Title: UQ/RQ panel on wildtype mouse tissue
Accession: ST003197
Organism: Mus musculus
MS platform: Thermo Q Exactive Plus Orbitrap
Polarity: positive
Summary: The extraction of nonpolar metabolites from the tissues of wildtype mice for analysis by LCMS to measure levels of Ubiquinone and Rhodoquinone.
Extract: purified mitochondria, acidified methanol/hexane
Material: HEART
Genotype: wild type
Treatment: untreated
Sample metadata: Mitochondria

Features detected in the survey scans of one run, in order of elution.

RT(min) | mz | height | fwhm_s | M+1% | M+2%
5.35 | 625.255 | 3.9e4 | 7 | 44 | 38
5.35 | 819.607 | 2.5e4 | 7 | - | -
5.35 | 861.756 | 2.4e4 | 12 | - | -
5.35 | 876.806 | 2.1e4 | 6 | - | -
5.35 | 706.687 | 1.6e4 | 18 | - | -
5.36 | 632.631 | 4.5e4 | 6 | - | -
5.36 | 799.698 | 3.7e4 | 4 | - | -
5.36 | 803.630 | 3.3e4 | 4 | - | -
5.36 | 834.738 | 2.8e4 | 7 | - | -
5.36 | 732.548 | 2.6e4 | 2 | - | -
5.36 | 825.705 | 2.6e4 | 9 | - | -
5.36 | 850.783 | 2.6e4 | 8 | - | -
5.36 | 719.555 | 1.8e4 | 6 | - | -
5.36 | 982.792 | 1.7e4 | 14 | - | -
5.37 | 680.654 | 3.7e4 | 16 | - | -
5.37 | 858.702 | 2.8e4 | 4 | - | -
5.37 | 736.661 | 2.2e4 | 5 | - | -
5.37 | 737.658 | 2.1e4 | 9 | - | -
5.37 | 764.702 | 2.1e4 | 7 | - | -
5.37 | 804.615 | 1.9e4 | 6 | - | -
5.38 | 855.751 | 5.0e4 | 12 | - | -
5.38 | 838.757 | 4.4e4 | 7 | - | -
5.38 | 749.544 | 2.1e4 | 15 | - | -
5.39 | 666.698 | 6.3e4 | 9 | 44 | -
5.39 | 866.714 | 5.0e4 | 4 | - | -
5.39 | 679.484 | 3.5e4 | 75 | - | -
5.39 | 872.746 | 2.7e4 | 9 | - | -
5.39 | 734.696 | 2.4e4 | 16 | - | -
5.39 | 848.779 | 2.3e4 | 14 | - | -
5.39 | 739.665 | 1.9e4 | 18 | - | -
5.39 | 744.568 | 1.9e4 | 4 | - | -
5.40 | 729.561 | 7.1e4 | 4 | - | -
5.40 | 843.711 | 6.7e4 | 8 | 65 | -
5.40 | 796.640 | 6.6e4 | 4 | - | -
5.40 | 730.564 | 5.7e4 | 7 | - | -
5.40 | 761.585 | 5.6e4 | 5 | - | -
5.40 | 922.750 | 5.1e4 | 10 | - | -
5.40 | 621.444 | 5.0e4 | 277 | - | -
5.40 | 817.465 | 5.0e4 | 20 | - | -
5.40 | 885.709 | 4.9e4 | 12 | - | -
5.40 | 710.633 | 4.1e4 | 4 | - | -
5.40 | 860.739 | 3.9e4 | 7 | - | -
5.40 | 898.752 | 3.7e4 | 22 | - | -
5.40 | 940.811 | 3.5e4 | 8 | - | -
5.40 | 658.506 | 3.5e4 | 33 | - | -
5.40 | 731.584 | 3.5e4 | 4 | - | -
5.40 | 753.513 | 3.1e4 | 31 | - | -
5.40 | 635.472 | 2.8e4 | 11 | - | -
5.40 | 750.709 | 2.7e4 | 13 | 38 | -
5.40 | 703.413 | 2.6e4 | 4 | - | -
5.40 | 687.401 | 2.5e4 | 12 | - | -
5.40 | 635.655 | 2.3e4 | 4 | - | -
5.40 | 791.558 | 2.1e4 | 11 | - | -
5.40 | 902.700 | 2.1e4 | 4 | - | -
5.40 | 717.555 | 2.0e4 | 55 | - | -
5.40 | 711.646 | 2.0e4 | 4 | 48 | -
5.40 | 780.695 | 1.9e4 | 4 | 77 | -
5.40 | 861.498 | 1.9e4 | 34 | - | -
5.40 | 722.688 | 1.9e4 | 4 | - | -
5.40 | 726.464 | 1.8e4 | 38 | - | -
5.41 | 912.758 | 7.0e4 | 18 | 71 | -
5.41 | 726.595 | 4.9e4 | 4 | - | -
5.41 | 909.694 | 4.1e4 | 7 | - | -
5.41 | 920.736 | 3.2e4 | 6 | - | -
5.41 | 856.761 | 3.2e4 | 10 | - | -
5.41 | 858.687 | 3.1e4 | 3 | 80 | -
5.41 | 863.776 | 2.8e4 | 4 | - | -
5.42 | 904.738 | 3.5e4 | 6 | - | -
5.42 | 930.773 | 3.3e4 | 5 | - | -
5.42 | 924.761 | 3.2e4 | 11 | - | -
5.42 | 615.500 | 3.2e4 | 15 | - | -
5.42 | 857.672 | 3.1e4 | 7 | - | -
5.42 | 771.664 | 2.1e4 | 6 | - | -
5.42 | 733.549 | 1.9e4 | 9 | - | -
5.42 | 960.769 | 1.8e4 | 4 | - | -
5.42 | 831.663 | 1.7e4 | 4 | - | -
5.42 | 983.791 | 1.6e4 | 11 | - | -
5.43 | 878.737 | 6.6e4 | 5 | - | -
5.43 | 914.788 | 6.6e4 | 10 | 64 | -
5.43 | 904.752 | 4.7e4 | 6 | 58 | -
5.43 | 852.734 | 4.2e4 | 6 | - | -
5.43 | 826.723 | 4.1e4 | 10 | - | -
5.43 | 688.523 | 4.1e4 | 285 | - | -
5.43 | 884.718 | 3.8e4 | 12 | - | -
5.43 | 948.716 | 3.8e4 | 7 | - | -
5.43 | 930.762 | 3.7e4 | 6 | - | -
5.43 | 950.738 | 3.6e4 | 2 | - | -
5.43 | 910.715 | 3.6e4 | 3 | - | -
5.43 | 879.755 | 3.5e4 | 7 | - | -
5.43 | 935.705 | 3.0e4 | 9 | - | -
5.43 | 792.577 | 2.9e4 | 14 | - | -
5.43 | 658.623 | 2.8e4 | 9 | 66 | -
5.43 | 932.789 | 2.6e4 | 6 | - | -
5.43 | 936.720 | 2.5e4 | 3 | - | -
5.43 | 850.767 | 2.3e4 | 6 | - | -
5.43 | 676.657 | 2.1e4 | 11 | - | -
5.43 | 876.812 | 2.0e4 | 8 | - | -
5.43 | 648.472 | 1.9e4 | 12 | - | -
5.43 | 640.575 | 1.6e4 | 5 | - | -
5.44 | 916.806 | 4.9e4 | 9 | - | -
